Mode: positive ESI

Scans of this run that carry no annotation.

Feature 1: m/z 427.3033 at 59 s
195.124 23
197.134 25
199.112 19
213.130 20
225.169 18
236.157 19
239.149 36
240.166 20
271.166 20
271.171 28
285.190 33
302.174 19
313.271 23
315.238 31
325.219 18
328.316 45
331.926 36
363.308 20
365.287 36
389.289 32
407.298 65
408.293 32
409.307 77
411.283 18
411.327 56
425.258 37
425.298 100
425.328 36

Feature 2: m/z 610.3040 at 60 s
195.112 5
198.126 20
199.087 5
200.083 4
205.069 5
206.055 5
223.147 7
226.954 9
274.122 4
337.272 11
377.325 71
377.391 6
378.325 17
395.329 69
395.353 15
396.332 15
396.346 8
483.249 29
484.256 7
485.259 12
542.321 100
542.358 8
543.328 22
544.320 6
544.345 12
562.239 4
565.289 5
610.303 15

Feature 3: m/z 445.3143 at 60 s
249.225 7
283.168 4
408.296 4
409.313 5
425.305 22
426.310 14
443.298 100
443.347 5
443.366 5

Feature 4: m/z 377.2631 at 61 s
195.117 1
200.978 1
203.893 1
208.124 1
209.132 1
223.148 1
235.147 2
236.152 1
237.161 1
240.960 1
249.165 2
250.169 1
251.181 2
252.186 1
278.964 1
299.117 1
303.235 1
303.296 1
336.171 1
343.227 1
347.349 1
354.296 1
358.273 1
358.305 1
375.307 17
375.345 1
375.373 2
377.266 100

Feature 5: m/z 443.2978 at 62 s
203.104 4
205.087 4
207.108 6
213.128 4
221.119 4
231.206 3
283.166 3
301.170 4
301.192 5
317.209 4
319.189 4
326.246 3
341.247 3
367.308 3
377.267 4
379.295 4
379.309 4
380.303 3
383.286 4
407.300 8
409.305 7
411.325 4
424.296 3
425.305 31
426.309 11
427.320 4
441.327 4
443.303 100

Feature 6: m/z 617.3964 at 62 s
203.066 2
205.070 21
205.096 3
224.111 1
248.874 2
251.176 2
266.170 2
271.235 1
288.926 4
294.941 1
302.239 3
306.836 1
335.138 2
338.347 1
339.217 1
352.909 2
397.348 1
430.930 1
461.203 2
469.343 2
482.290 1
484.335 1
578.366 1
615.364 1
615.385 6
615.426 2
615.496 2
617.401 100

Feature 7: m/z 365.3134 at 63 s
209.117 27
209.170 28
210.108 36
225.111 27
225.913 31
228.043 35
243.232 29
249.114 27
252.167 32
263.230 42
266.891 30
271.924 29
277.238 27
281.000 29
285.178 27
285.271 30
287.024 32
294.889 45
297.176 51
304.909 28
305.998 28
322.284 30
322.922 28
329.730 33
333.277 38
336.929 33
348.365 28
363.296 100

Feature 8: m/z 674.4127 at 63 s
201.095 35
202.102 100
226.953 40
246.091 76
336.143 11
377.265 18
469.319 23
469.860 13
542.321 18
576.398 13
576.407 13
577.398 25
594.403 33
595.417 16
596.440 13
612.416 21
622.395 14
630.440 21
630.451 23
638.396 46
638.429 18
640.399 12
641.428 12
657.403 11
671.489 15
672.462 12
672.497 28
674.421 92

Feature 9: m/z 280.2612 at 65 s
196.919 9
201.045 68
205.994 13
208.975 11
219.057 100
219.086 12
219.209 11
220.063 18
220.139 13
220.953 10
223.149 11
231.162 14
238.055 9
240.271 13
242.080 11
245.229 33
245.241 16
246.233 14
247.127 11
247.233 16
250.139 10
250.180 47
250.227 12
256.886 11
261.220 11
261.239 9
263.237 22
280.264 13

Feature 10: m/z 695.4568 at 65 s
206.072 11
219.212 6
226.950 19
243.211 10
243.223 8
250.176 7
259.211 8
261.220 27
261.238 7
288.928 7
290.214 7
311.197 10
315.263 8
319.259 8
324.960 7
337.265 7
353.267 8
397.348 10
430.849 12
467.304 12
493.158 7
523.450 16
541.468 9
597.485 100
598.500 29
680.451 7
693.456 7
695.465 97

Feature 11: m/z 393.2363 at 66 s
195.121 50
198.959 7
201.142 6
204.094 5
209.132 25
210.138 6
215.143 13
221.143 5
227.146 10
228.147 5
235.149 14
249.163 14
250.167 11
251.177 25
267.175 18
268.183 5
269.188 10
290.215 7
323.191 8
324.205 5
374.298 5
375.305 100
376.309 30
377.269 5
377.324 14
391.162 5
391.274 16
391.285 17

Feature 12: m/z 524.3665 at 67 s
258.115 1
288.919 1
327.203 2
341.307 2
449.296 1
465.298 4
466.307 2
467.314 23
468.320 7
469.331 2
506.366 3
507.356 1
521.352 3
522.355 7
522.412 7
524.373 100

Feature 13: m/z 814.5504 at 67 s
226.952 3
326.214 1
353.266 3
354.270 2
362.932 2
372.934 1
465.237 1
467.294 1
467.311 2
468.308 1
471.327 2
483.289 2
483.308 2
629.486 1
714.471 2
755.407 2
767.236 1
794.532 11
795.507 2
795.538 7
796.546 6
797.551 1
812.536 7
812.546 8
812.556 7
812.604 1
812.736 1
814.561 100

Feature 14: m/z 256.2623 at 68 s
197.132 4
199.192 4
200.952 5
203.063 4
210.063 5
213.036 3
214.045 5
219.165 2
223.110 5
223.202 3
227.137 3
229.021 5
231.025 5
237.118 4
237.187 3
238.036 5
238.254 4
238.937 5
254.741 3
256.265 100

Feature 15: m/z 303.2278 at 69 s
194.956 7
194.978 10
195.117 5
196.975 12
201.130 9
205.171 18
211.199 17
222.937 12
223.941 12
226.070 15
227.146 11
231.106 8
239.169 17
265.226 6
267.170 26
270.162 12
282.169 15
284.296 35
285.201 15
285.268 7
287.109 13
301.250 10
303.228 100

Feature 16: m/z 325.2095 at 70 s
200.237 1
219.209 1
233.044 1
245.095 1
289.178 1
305.246 3
305.267 1
323.257 26
323.304 2
323.321 2
325.213 100

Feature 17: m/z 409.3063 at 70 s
195.120 30
197.134 13
235.147 15
236.160 9
237.165 22
249.166 16
250.179 11
251.182 14
264.149 10
265.162 12
267.173 19
269.195 10
285.189 15
321.229 11
325.250 11
339.238 11
353.290 9
363.268 11
363.309 31
375.303 59
376.302 10
377.324 18
381.316 24
391.302 64
392.302 23
393.316 18
407.303 9
409.310 100

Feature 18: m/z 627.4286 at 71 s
325.212 100
326.216 20
345.235 4
627.435 57

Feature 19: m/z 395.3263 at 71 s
195.115 24
195.124 21
196.127 14
197.133 22
199.147 26
209.134 15
211.148 56
217.156 15
229.160 17
249.163 17
251.180 59
252.183 16
253.196 40
269.191 42
271.205 22
293.228 21
307.244 17
311.236 30
312.244 17
325.212 84
326.216 34
335.169 30
375.306 77
376.304 27
377.321 71
378.316 22
378.327 20
395.332 100

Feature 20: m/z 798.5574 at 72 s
780.556 100
781.558 46
782.557 11
798.565 58

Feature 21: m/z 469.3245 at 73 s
238.166 2
253.879 2
278.075 2
281.714 2
283.172 6
283.194 2
294.919 4
305.928 2
321.240 3
325.215 3
326.214 2
337.292 2
345.242 3
389.774 2
424.796 2
432.243 2
439.283 2
444.228 2
451.318 10
452.321 4
453.350 3
466.296 3
467.140 3
467.283 18
467.309 26
467.354 10
467.393 4
469.331 100

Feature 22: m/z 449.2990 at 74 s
214.172 5
215.105 3
239.150 18
253.031 4
253.923 4
257.861 4
305.248 4
311.958 3
312.012 4
314.928 6
322.933 4
323.241 4
325.211 27
377.315 10
387.176 9
394.313 9
397.317 6
411.331 5
413.310 7
415.331 5
419.854 4
429.300 5
429.344 5
430.339 6
447.231 5
447.280 16
447.357 5
449.302 100

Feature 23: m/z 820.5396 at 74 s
325.212 8
597.488 4
637.481 96
637.564 5
638.485 49
638.530 4
639.482 10
639.505 4
761.471 16
762.481 7
820.551 100

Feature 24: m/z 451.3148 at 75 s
197.025 1
201.098 1
208.952 1
209.186 1
210.186 1
214.181 1
239.151 3
240.107 1
240.153 1
263.040 1
280.918 1
301.209 1
309.174 1
318.106 1
321.048 1
337.219 1
347.215 1
348.125 1
371.875 1
373.277 1
375.915 1
379.277 1
389.798 1
432.886 1
449.284 15
449.304 11
449.361 1
451.319 100

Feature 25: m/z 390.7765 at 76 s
195.118 13
196.122 10
205.101 9
209.132 36
211.150 23
213.126 15
215.144 14
219.115 16
221.137 26
223.149 31
227.143 21
233.136 15
233.229 10
235.151 11
239.141 17
241.160 56
247.148 14
249.163 15
251.178 11
253.160 13
267.172 72
268.183 9
305.227 25
309.221 12
325.214 19
375.306 100
376.323 15
390.779 26

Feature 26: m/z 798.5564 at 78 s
301.211 5
780.554 100
781.555 39
782.557 14
796.551 89
796.622 6
798.565 93

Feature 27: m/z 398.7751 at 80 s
198.150 15
203.146 17
217.121 23
227.191 24
239.174 15
241.199 30
246.882 18
258.121 18
259.208 31
262.924 54
263.233 33
264.251 23
277.216 100
278.220 35
295.229 37
328.324 25
333.246 64
335.251 23
339.233 22
339.882 25
351.252 24
353.237 18
356.733 27
357.237 21
378.368 19
381.317 36
396.215 33
398.771 23

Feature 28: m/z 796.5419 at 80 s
216.928 1
226.956 3
242.924 1
325.207 1
331.928 1
377.328 1
477.918 1
520.340 1
611.480 1
613.465 2
613.488 1
614.491 2
737.465 1
780.555 13
780.615 1
781.522 1
781.542 3
781.566 5
782.569 2
794.552 1
794.581 3
794.599 2
796.551 100

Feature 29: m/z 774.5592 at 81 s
226.952 10
756.558 100
756.602 9
757.555 38
758.563 10
772.544 8
774.565 54

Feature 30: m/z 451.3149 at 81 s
210.932 2
226.949 5
230.897 3
239.150 10
239.171 6
257.986 3
260.199 3
264.907 2
283.178 3
288.920 5
300.992 2
315.228 7
317.937 2
318.199 3
331.960 2
335.913 2
360.894 2
390.399 3
392.316 3
409.920 3
423.856 3
433.326 2
435.246 2
449.276 7
449.306 22
449.341 4
449.408 3
451.320 100

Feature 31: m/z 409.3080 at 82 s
195.112 9
195.127 31
204.955 13
215.170 11
230.209 12
235.148 10
237.166 9
248.148 8
249.180 11
253.157 9
267.180 37
269.189 12
272.947 13
273.939 10
279.158 10
284.994 9
285.183 13
287.200 20
339.229 11
341.256 11
342.248 9
353.271 13
375.311 8
391.293 15
393.325 16
394.317 9
407.301 45
409.306 100

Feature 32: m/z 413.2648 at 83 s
207.115 3
211.105 4
213.162 3
220.881 4
241.160 6
269.179 5
271.159 3
285.252 3
287.202 5
289.235 5
301.141 19
301.218 4
302.137 4
323.237 5
327.219 4
327.231 3
346.926 4
377.327 3
393.325 8
394.314 4
395.321 7
395.337 6
395.360 4
397.294 4
397.309 7
411.324 46
411.399 6
413.267 100

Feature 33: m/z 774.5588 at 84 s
198.954 15
220.934 10
226.954 41
226.970 11
242.927 10
258.180 10
276.268 18
293.215 11
337.279 15
340.261 10
342.275 12
343.292 9
360.301 11
360.323 12
371.107 9
433.300 9
451.309 9
451.325 14
504.876 10
592.513 10
594.535 15
708.171 10
756.552 100
756.604 12
756.625 12
757.558 54
772.543 54
774.564 65

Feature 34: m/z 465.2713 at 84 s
194.930 54
197.971 26
200.939 28
200.952 37
211.076 31
220.973 26
221.932 26
226.968 27
239.077 26
239.146 100
262.924 90
283.181 76
288.933 27
329.074 26
330.255 30
337.875 58
359.026 26
362.925 34
368.176 26
390.272 31
395.376 27
401.223 28
409.303 28
411.321 27
412.285 32
463.347 37
463.363 46
465.275 68

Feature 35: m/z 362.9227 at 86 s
199.960 10
200.176 10
225.003 9
226.890 10
226.952 100
238.920 10
248.913 9
254.895 10
258.958 10
259.128 9
262.910 10
266.889 18
278.946 11
291.293 10
294.867 13
295.980 11
296.892 12
305.943 10
315.937 11
316.871 10
318.136 11
318.890 11
327.158 10
332.996 10
334.811 12
343.261 11
345.159 15
361.318 14

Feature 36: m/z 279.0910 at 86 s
194.993 2
195.998 5
198.094 2
201.047 15
202.050 3
202.089 2
203.001 4
203.019 2
205.014 6
208.913 2
209.079 2
219.054 10
220.061 4
220.948 2
223.030 2
231.018 2
235.042 2
236.040 4
237.078 2
238.053 2
239.925 2
241.947 2
246.088 2
246.103 2
250.171 2
250.917 2
268.870 2
279.094 100

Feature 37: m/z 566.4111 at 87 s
226.950 100
232.908 17
264.132 12
270.952 28
284.958 18
289.007 18
294.937 19
311.299 21
326.920 12
357.762 11
358.250 12
362.932 20
369.744 13
385.205 12
420.943 12
430.839 20
430.937 20
444.796 12
451.325 25
463.893 13
464.332 13
493.773 12
508.846 14
518.234 12
548.589 15
550.237 12
551.394 12
564.632 16

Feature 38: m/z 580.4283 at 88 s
203.059 8
226.953 20
237.081 10
242.931 5
243.072 5
267.926 14
270.992 7
272.947 8
283.263 7
295.038 5
306.908 7
321.218 5
330.842 14
330.895 5
366.777 5
380.341 5
402.927 5
405.780 6
445.875 5
462.141 5
472.803 7
511.223 5
513.103 5
522.314 6
535.161 8
562.418 5
563.500 6
580.430 100

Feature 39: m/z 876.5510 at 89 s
263.236 8
283.016 4
599.505 100
600.505 44
601.510 10

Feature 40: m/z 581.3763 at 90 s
203.060 4
213.168 3
226.956 3
237.075 8
238.076 3
239.150 3
258.104 3
291.199 3
306.890 2
311.100 2
328.838 3
330.845 2
360.328 3
397.366 5
493.329 3
511.216 3
512.221 3
517.172 3
521.293 2
521.357 2
521.774 2
522.305 2
551.381 3
562.419 9
562.456 3
563.403 2
563.432 2
581.381 100

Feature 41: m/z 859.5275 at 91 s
198.951 9
216.921 6
226.950 56
317.096 7
319.001 7
329.237 16
329.277 8
331.960 7
360.324 7
431.297 8
433.308 22
434.315 33
435.319 16
451.318 36
452.327 9
465.222 17
469.332 9
527.383 15
569.166 7
599.471 8
599.504 100
600.506 38
600.576 7
765.146 7
781.090 7
796.620 7
818.545 7
847.514 7

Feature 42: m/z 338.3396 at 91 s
195.176 6
198.185 5
205.191 5
207.210 2
209.199 2
212.201 7
224.214 4
226.217 7
233.222 5
237.223 3
240.231 13
247.243 4
254.248 5
261.258 3
265.255 4
268.255 4
268.266 5
279.268 4
282.276 8
282.291 4
296.296 7
303.307 29
303.332 2
304.304 9
321.314 37
321.344 5
322.317 8
338.343 100

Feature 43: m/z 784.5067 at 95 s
263.239 10
337.278 8
350.269 11
599.505 100
600.506 39
601.509 10
784.508 27

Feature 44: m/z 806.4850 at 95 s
207.999 100
226.948 8
226.968 5
439.225 7
575.509 11
576.507 10
599.500 11
600.506 10
601.511 7
621.482 11
736.527 4
763.428 5
785.596 19
786.606 6
787.602 6
803.594 14
804.571 4
804.600 9
806.497 66

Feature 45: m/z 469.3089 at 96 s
208.885 16
208.898 17
216.977 16
226.954 31
239.148 32
244.909 24
245.050 19
283.174 100
292.195 18
304.888 24
304.954 16
314.308 29
320.791 17
326.206 16
328.330 16
330.920 42
331.188 18
336.925 20
353.913 19
389.825 16
401.306 65
411.080 16
419.691 18
424.411 16
433.360 36
433.382 22
467.269 20
467.296 36

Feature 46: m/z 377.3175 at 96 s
195.121 11
198.122 8
199.147 5
204.022 5
204.078 5
208.883 17
218.860 6
219.896 6
226.187 7
236.871 5
252.858 6
253.194 6
263.175 6
277.164 5
277.909 5
279.895 7
279.962 6
288.925 6
296.937 11
324.911 6
329.238 13
336.983 5
337.981 9
346.320 6
361.316 14
367.228 5
374.913 5
377.318 100

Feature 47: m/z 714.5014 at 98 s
263.237 10
337.273 9
417.240 5
599.505 100
599.558 7
600.508 45
601.514 10
697.482 8

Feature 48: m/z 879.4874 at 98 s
226.956 5
286.990 100
287.998 4
305.001 15
461.202 21
510.150 5
599.505 8
601.519 14
602.518 9
717.437 5
741.450 8
763.422 59
764.435 26
765.419 6
765.437 5
765.446 4
831.412 31
832.423 13
877.558 4
879.496 93

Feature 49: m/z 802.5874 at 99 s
206.023 18
207.999 15
216.922 15
461.199 20
495.177 15
523.176 18
599.502 100
599.548 13
600.504 68
600.523 50
601.499 23
601.507 19
741.445 44
742.444 31
757.401 44
757.420 35
758.412 19
763.426 34
764.416 18
764.442 15
784.591 65
785.565 19
785.593 17
799.548 31
799.568 66
800.573 66
802.592 63
802.599 52

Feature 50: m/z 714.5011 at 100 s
263.238 11
337.274 11
417.240 7
599.505 100
600.508 46
601.510 9
697.479 6

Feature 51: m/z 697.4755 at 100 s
226.950 4
231.970 5
263.241 32
283.245 5
287.218 5
337.278 16
357.849 5
399.233 5
417.239 7
445.226 5
455.844 6
524.161 5
586.817 5
596.068 5
599.500 100
599.541 9
599.551 12
599.560 8
600.494 23
600.511 20
600.537 13
601.510 8
601.524 11
621.299 5
623.380 5
654.026 6
678.906 5
697.473 6
